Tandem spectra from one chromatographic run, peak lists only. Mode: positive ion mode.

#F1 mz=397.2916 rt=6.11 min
86.099, 3;
99.042, 4;
120.091, 3;
121.043, 3;
121.100, 2;
143.013, 5;
199.072, 12;
211.169, 3;
243.209, 2;
251.108, 3;
259.203, 3;
296.295, 4;
299.160, 12;
317.888, 2;
373.237, 3;
395.266, 4;
395.366, 3;
397.291, 100

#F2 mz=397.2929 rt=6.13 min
83.087, 9;
91.053, 8;
101.095, 6;
118.080, 8;
119.086, 36;
133.065, 7;
136.036, 9;
193.126, 8;
209.158, 9;
225.184, 11;
253.081, 11;
260.991, 7;
286.235, 11;
295.186, 8;
299.158, 12;
367.008, 8;
395.263, 7;
397.289, 100

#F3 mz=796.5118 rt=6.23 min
89.058, 1;
227.201, 3;
228.204, 2;
595.329, 2;
792.557, 2;
793.478, 4;
793.562, 1;
793.979, 3;
794.481, 2;
796.511, 100

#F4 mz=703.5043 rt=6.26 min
89.059, 6;
133.085, 6;
227.201, 100;
228.204, 15;
685.474, 9;
703.503, 21

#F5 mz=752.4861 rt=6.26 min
89.059, 1;
133.085, 1;
227.201, 3;
228.205, 2;
359.293, 4;
551.304, 3;
752.487, 100

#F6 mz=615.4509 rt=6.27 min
89.059, 4;
133.085, 6;
227.201, 100;
228.204, 15;
597.421, 12;
598.425, 4;
615.451, 13

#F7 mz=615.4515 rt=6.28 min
89.059, 5;
133.086, 5;
227.201, 100;
228.204, 14;
597.422, 18;
598.425, 6;
615.451, 20

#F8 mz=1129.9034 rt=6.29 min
149.132, 4;
195.138, 6;
249.185, 4;
323.273, 5;
341.284, 12;
359.295, 100;
360.298, 25;
735.595, 8;
753.604, 34;
754.607, 18;
755.608, 5

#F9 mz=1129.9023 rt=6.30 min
195.138, 5;
323.273, 5;
341.284, 11;
359.295, 100;
360.299, 26;
735.594, 5;
753.604, 29;
754.606, 15

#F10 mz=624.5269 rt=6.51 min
323.256, 100;
324.258, 19;
622.029, 44

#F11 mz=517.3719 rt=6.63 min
105.072, 1;
163.148, 3;
165.090, 2;
193.124, 1;
223.142, 2;
243.148, 1;
251.078, 2;
267.197, 3;
315.193, 1;
323.229, 1;
325.269, 2;
335.259, 1;
412.185, 2;
433.254, 2;
496.363, 1;
514.335, 1;
515.445, 1;
517.372, 100

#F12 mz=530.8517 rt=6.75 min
89.058, 8;
133.085, 15;
177.109, 5;
210.114, 4;
255.231, 100;
256.233, 24;
457.277, 5;
522.344, 4;
529.298, 49;
530.854, 12

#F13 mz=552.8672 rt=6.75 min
133.086, 7;
227.200, 100;
228.204, 10;
255.231, 30;
256.233, 8;
551.323, 6;
552.867, 6

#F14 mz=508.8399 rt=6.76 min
89.059, 7;
133.085, 17;
177.114, 8;
188.102, 6;
210.117, 4;
211.205, 6;
227.201, 67;
228.202, 16;
254.141, 5;
255.232, 100;
256.233, 15;
500.327, 5;
507.295, 8;
508.843, 4

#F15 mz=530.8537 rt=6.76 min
89.059, 14;
133.085, 15;
177.113, 10;
210.115, 4;
221.141, 10;
255.231, 100;
256.234, 12;
374.231, 4;
457.279, 6;
522.341, 14;
523.349, 5;
528.083, 4;
529.298, 35

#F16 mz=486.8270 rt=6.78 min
89.059, 6;
133.087, 12;
211.206, 5;
255.232, 100;
256.235, 16;
485.275, 7;
485.326, 6

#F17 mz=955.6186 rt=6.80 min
89.059, 1;
177.113, 2;
221.138, 1;
255.233, 16;
256.235, 5;
257.235, 1;
344.285, 1;
727.410, 1;
867.544, 1;
934.632, 1;
951.592, 1;
951.666, 11;
952.523, 1;
952.588, 1;
952.678, 6;
953.496, 2;
953.664, 1;
955.621, 100

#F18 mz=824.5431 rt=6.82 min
255.232, 3;
256.237, 2;
595.329, 2;
820.589, 2;
824.544, 100

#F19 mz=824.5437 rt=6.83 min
255.232, 3;
256.235, 3;
595.332, 2;
820.591, 2;
821.597, 1;
824.543, 100

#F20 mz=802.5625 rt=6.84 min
89.059, 5;
133.085, 7;
177.110, 5;
255.232, 100;
256.235, 15;
802.566, 8

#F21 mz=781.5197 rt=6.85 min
779.513, 100;
781.520, 11

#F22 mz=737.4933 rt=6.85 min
735.488, 100;
737.494, 10

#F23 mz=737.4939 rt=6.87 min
735.487, 100;
737.495, 11

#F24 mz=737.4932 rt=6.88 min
735.488, 100;
737.493, 10

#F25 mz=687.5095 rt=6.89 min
89.059, 4;
133.086, 6;
255.232, 100;
256.235, 17;
669.479, 15;
670.482, 5;
687.509, 28

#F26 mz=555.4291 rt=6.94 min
255.232, 100;
256.235, 18;
537.399, 23;
538.402, 6;
555.430, 10

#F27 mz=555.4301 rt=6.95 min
255.232, 100;
256.235, 18;
537.401, 17;
538.402, 5;
555.428, 8

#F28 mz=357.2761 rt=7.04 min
87.029, 17;
94.014, 12;
95.085, 14;
149.127, 25;
159.113, 23;
163.155, 15;
167.111, 17;
173.108, 18;
229.163, 14;
245.209, 12;
271.231, 14;
297.256, 14;
322.261, 13;
332.306, 17;
338.337, 13;
355.242, 19;
355.285, 23;
357.274, 100

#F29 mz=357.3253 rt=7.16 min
83.088, 7;
90.056, 12;
95.013, 6;
109.099, 8;
132.101, 12;
173.103, 7;
199.111, 6;
221.163, 9;
237.882, 5;
275.216, 6;
310.294, 10;
321.327, 9;
338.338, 18;
339.349, 7;
355.241, 9;
355.271, 6;
355.304, 7;
357.328, 100

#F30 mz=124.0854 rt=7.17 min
107.061, 4;
124.087, 100

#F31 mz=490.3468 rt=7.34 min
89.061, 9;
133.085, 11;
177.110, 8;
239.237, 5;
283.263, 100;
284.265, 24;
357.276, 12;
358.285, 4;
488.294, 8

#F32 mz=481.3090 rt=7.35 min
89.058, 15;
133.086, 16;
177.112, 8;
221.138, 4;
239.240, 4;
283.263, 72;
284.266, 18;
481.308, 100

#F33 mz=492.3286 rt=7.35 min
89.060, 12;
133.086, 9;
166.089, 6;
177.112, 10;
283.263, 100;
284.265, 22

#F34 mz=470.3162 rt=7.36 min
89.060, 4;
95.083, 6;
125.098, 4;
133.087, 6;
166.094, 4;
171.101, 11;
177.112, 4;
189.110, 9;
283.263, 100;
284.265, 17;
470.313, 8

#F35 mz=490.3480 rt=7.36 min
81.070, 5;
89.059, 9;
95.086, 5;
133.084, 9;
166.093, 5;
188.102, 7;
189.118, 6;
239.241, 4;
255.230, 5;
283.262, 100;
284.266, 22;
357.278, 9;
377.230, 6;
488.299, 10

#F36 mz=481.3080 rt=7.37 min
89.059, 9;
133.086, 11;
177.114, 4;
239.236, 2;
283.262, 51;
284.266, 10;
479.329, 3;
481.306, 100

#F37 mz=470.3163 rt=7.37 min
89.058, 15;
95.086, 4;
125.098, 7;
133.085, 6;
141.097, 4;
144.083, 7;
171.106, 10;
177.112, 10;
189.113, 23;
221.140, 4;
239.239, 5;
283.263, 100;
284.266, 24;
411.307, 4;
470.317, 18

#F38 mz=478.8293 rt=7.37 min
89.059, 10;
133.087, 19;
166.089, 6;
177.110, 8;
239.238, 5;
283.264, 100;
284.268, 14;
470.313, 4

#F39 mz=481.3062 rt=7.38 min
89.060, 3;
133.084, 5;
177.111, 2;
232.137, 1;
239.237, 1;
283.263, 25;
284.265, 4;
351.200, 1;
479.331, 2;
481.307, 100

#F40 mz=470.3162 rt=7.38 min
85.100, 6;
89.060, 4;
133.083, 9;
189.106, 8;
239.237, 17;
283.264, 100;
284.266, 25;
309.196, 4;
470.323, 9

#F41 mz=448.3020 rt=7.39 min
83.084, 6;
89.058, 15;
107.028, 6;
113.097, 5;
127.148, 5;
133.082, 10;
165.054, 6;
171.136, 6;
177.106, 6;
221.137, 6;
223.157, 6;
239.236, 16;
240.242, 9;
249.260, 6;
283.261, 100;
284.267, 17;
296.727, 5;
429.327, 5

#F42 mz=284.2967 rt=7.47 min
85.104, 12;
87.043, 10;
111.005, 7;
128.067, 11;
141.165, 9;
153.126, 11;
164.151, 10;
181.114, 8;
236.874, 9;
248.237, 6;
265.246, 17;
282.261, 12;
284.296, 100

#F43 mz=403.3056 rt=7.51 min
120.080, 18;
166.086, 14;
283.263, 100;
284.266, 19

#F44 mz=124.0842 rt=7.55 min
83.060, 6;
114.951, 3;
124.087, 100

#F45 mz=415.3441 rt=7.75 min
83.085, 6;
97.107, 5;
111.118, 5;
119.083, 12;
132.050, 4;
161.131, 4;
179.005, 5;
191.111, 4;
191.184, 4;
283.218, 4;
309.279, 100;
310.288, 12;
366.372, 4;
371.239, 6;
396.387, 15;
399.349, 5

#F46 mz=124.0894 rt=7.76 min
83.061, 6;
116.988, 5;
124.087, 100

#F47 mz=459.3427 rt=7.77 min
83.084, 13;
119.089, 8;
137.093, 9;
149.094, 7;
165.092, 100;
179.108, 7;
190.100, 9;
191.105, 9;
203.106, 7;
205.122, 16;
231.141, 13;
309.280, 39;
310.284, 7;
413.341, 22;
441.337, 40;
442.344, 18;
457.338, 9;
459.346, 26

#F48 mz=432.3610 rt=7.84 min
98.984, 20;
124.078, 6;
150.064, 8;
150.088, 7;
151.073, 35;
152.079, 11;
163.073, 6;
165.093, 5;
167.069, 18;
181.088, 6;
191.105, 17;
263.169, 6;
413.343, 7;
414.355, 100;
415.354, 19;
422.808, 6;
430.369, 5;
432.358, 16

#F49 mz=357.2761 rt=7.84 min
75.025, 21;
83.086, 13;
135.115, 40;
137.138, 16;
173.108, 22;
174.120, 14;
175.114, 14;
203.143, 18;
215.178, 14;
247.171, 19;
247.267, 17;
261.180, 26;
266.258, 16;
313.185, 16;
314.290, 18;
333.300, 19;
338.350, 23;
357.281, 100

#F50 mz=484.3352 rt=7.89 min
83.087, 10;
89.058, 17;
97.102, 9;
133.078, 7;
146.098, 9;
156.113, 9;
221.137, 6;
228.196, 6;
267.265, 20;
283.185, 6;
311.296, 100;
312.297, 25;
377.199, 6;
405.333, 6;
481.265, 10;
481.308, 10;
481.352, 10;
482.358, 8

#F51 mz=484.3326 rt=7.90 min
89.058, 6;
166.091, 4;
210.114, 5;
267.270, 7;
311.292, 100;
312.300, 20;
313.299, 5

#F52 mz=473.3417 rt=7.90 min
89.060, 24;
133.085, 26;
177.111, 14;
311.295, 100;
312.300, 28;
470.352, 4

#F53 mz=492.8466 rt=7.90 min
89.058, 16;
133.085, 19;
177.111, 7;
311.294, 100;
312.297, 23

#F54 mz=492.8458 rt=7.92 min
89.059, 18;
133.085, 21;
177.110, 8;
267.277, 6;
311.293, 100;
312.297, 9

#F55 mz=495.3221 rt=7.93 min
89.058, 5;
131.070, 2;
133.085, 6;
134.083, 1;
177.112, 4;
221.135, 2;
267.269, 2;
311.295, 27;
312.295, 7;
313.297, 2;
484.332, 1;
493.361, 1;
495.324, 100

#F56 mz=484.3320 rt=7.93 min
89.059, 7;
144.078, 4;
267.265, 6;
311.295, 100;
312.298, 21;
421.240, 4;
481.350, 6

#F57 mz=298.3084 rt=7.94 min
86.100, 2;
102.081, 2;
123.111, 3;
127.143, 3;
130.125, 4;
163.875, 3;
191.176, 3;
215.059, 2;
256.260, 30;
257.272, 8;
258.268, 3;
283.169, 2;
298.309, 100

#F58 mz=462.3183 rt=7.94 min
85.101, 4;
89.059, 17;
95.087, 12;
105.033, 4;
109.097, 5;
117.094, 5;
133.084, 10;
165.094, 5;
177.109, 8;
200.093, 5;
207.140, 5;
239.148, 8;
267.269, 5;
311.293, 100;
312.298, 17;
347.339, 5;
383.321, 7;
443.337, 5

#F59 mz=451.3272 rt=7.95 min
89.059, 18;
97.101, 5;
123.113, 4;
133.087, 28;
177.108, 14;
183.176, 5;
221.136, 5;
267.266, 8;
296.186, 5;
311.294, 100;
312.296, 13;
448.795, 6

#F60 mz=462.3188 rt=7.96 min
81.066, 6;
89.061, 11;
97.101, 12;
109.099, 16;
133.087, 14;
144.077, 9;
162.980, 9;
249.261, 9;
250.272, 8;
266.791, 7;
267.240, 9;
267.271, 18;
283.243, 11;
283.266, 19;
300.071, 8;
311.145, 12;
311.294, 100;
312.297, 29

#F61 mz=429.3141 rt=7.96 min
85.102, 10;
89.058, 47;
105.071, 11;
131.069, 11;
133.086, 67;
151.074, 9;
159.121, 9;
167.071, 12;
177.112, 27;
221.137, 13;
227.200, 10;
250.267, 9;
267.267, 17;
311.297, 100;
312.302, 27;
427.004, 11;
427.298, 17;
427.369, 9

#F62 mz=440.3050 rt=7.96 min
81.068, 13;
82.073, 17;
89.059, 20;
144.075, 17;
155.014, 14;
165.088, 100;
194.939, 19;
245.196, 16;
267.274, 19;
285.120, 14;
311.292, 61;
321.313, 12;
327.308, 14;
360.124, 15;
423.197, 12;
437.235, 14;
438.420, 11;
438.516, 25

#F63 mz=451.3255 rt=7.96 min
89.059, 22;
95.085, 17;
121.103, 5;
131.063, 6;
133.085, 35;
146.091, 5;
177.111, 8;
194.037, 7;
199.123, 6;
261.152, 5;
311.294, 100;
312.296, 22;
340.336, 6;
385.289, 7;
436.334, 6;
448.390, 6;
448.788, 5;
449.342, 6

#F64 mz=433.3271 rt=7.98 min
83.085, 19;
97.102, 8;
98.983, 100;
105.069, 27;
133.066, 75;
150.087, 8;
151.074, 54;
152.080, 19;
153.165, 8;
166.081, 8;
179.070, 8;
191.105, 8;
265.257, 17;
283.262, 8;
311.297, 19;
333.092, 9;
375.350, 13;
431.348, 15

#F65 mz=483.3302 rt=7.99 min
85.100, 9;
115.062, 7;
115.112, 6;
129.147, 10;
136.118, 6;
173.123, 9;
179.109, 7;
209.227, 6;
302.293, 6;
311.290, 9;
383.183, 6;
388.661, 8;
465.414, 6;
476.921, 6;
481.285, 7;
481.336, 9;
481.531, 5;
483.335, 100

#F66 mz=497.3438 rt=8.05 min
84.082, 3;
89.058, 4;
113.130, 3;
121.100, 4;
135.115, 3;
195.122, 5;
210.160, 4;
231.082, 4;
311.298, 13;
317.314, 4;
352.323, 3;
377.774, 4;
379.230, 3;
399.278, 3;
429.805, 4;
494.568, 20;
495.557, 7;
497.345, 100

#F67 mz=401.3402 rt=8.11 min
83.084, 6;
95.086, 10;
121.085, 11;
122.067, 8;
143.088, 12;
161.127, 15;
171.116, 6;
176.114, 7;
178.168, 8;
203.141, 9;
213.156, 7;
215.086, 7;
243.170, 7;
303.259, 7;
308.251, 10;
367.337, 11;
383.329, 15;
401.337, 100

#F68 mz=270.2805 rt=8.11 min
83.086, 6;
167.143, 2;
175.011, 2;
228.032, 3;
268.298, 7;
270.280, 100

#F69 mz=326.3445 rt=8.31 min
129.092, 6;
165.119, 10;
167.101, 4;
283.149, 6;
284.293, 10;
309.204, 6;
324.327, 14;
326.342, 100

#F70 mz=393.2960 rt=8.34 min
99.080, 6;
109.109, 5;
110.108, 4;
113.126, 9;
132.021, 10;
149.024, 100;
157.045, 5;
167.031, 11;
181.103, 5;
241.145, 5;
279.159, 9;
332.320, 5;
346.350, 5;
347.906, 6;
351.277, 4;
391.192, 7;
393.299, 65

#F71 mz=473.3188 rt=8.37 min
173.036, 5;
249.068, 45;
250.070, 10;
305.128, 55;
306.136, 9;
361.192, 100;
362.198, 20;
417.257, 48;
418.258, 15;
473.320, 82

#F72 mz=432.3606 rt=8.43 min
98.984, 87;
109.100, 12;
111.974, 7;
116.992, 10;
151.073, 24;
164.079, 10;
167.069, 7;
189.081, 7;
191.076, 8;
191.107, 59;
192.110, 9;
200.255, 8;
207.103, 13;
231.138, 10;
414.349, 10;
429.373, 7;
430.382, 7;
432.355, 100

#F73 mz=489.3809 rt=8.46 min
89.060, 8;
97.100, 5;
121.099, 6;
135.078, 6;
147.119, 6;
179.113, 7;
205.106, 5;
268.099, 6;
311.293, 100;
311.332, 6;
312.295, 48;
320.880, 7;
325.321, 6;
405.187, 6;
430.841, 6;
465.240, 8;
471.378, 6;
487.340, 21

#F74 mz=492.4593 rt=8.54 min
87.046, 29;
89.057, 48;
98.986, 56;
107.067, 29;
117.063, 39;
165.091, 26;
187.036, 27;
242.289, 28;
243.178, 26;
264.847, 37;
267.186, 35;
311.300, 32;
397.348, 28;
398.283, 30;
436.364, 27;
447.398, 63;
489.383, 43;
492.462, 100

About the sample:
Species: Homo sapiens
Mass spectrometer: maXis impact HD
Method: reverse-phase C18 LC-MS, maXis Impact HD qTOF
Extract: 90% ethanol-water
Material: stool (fecal swab)
Project: American Gut Phase 1 - Metabolomics
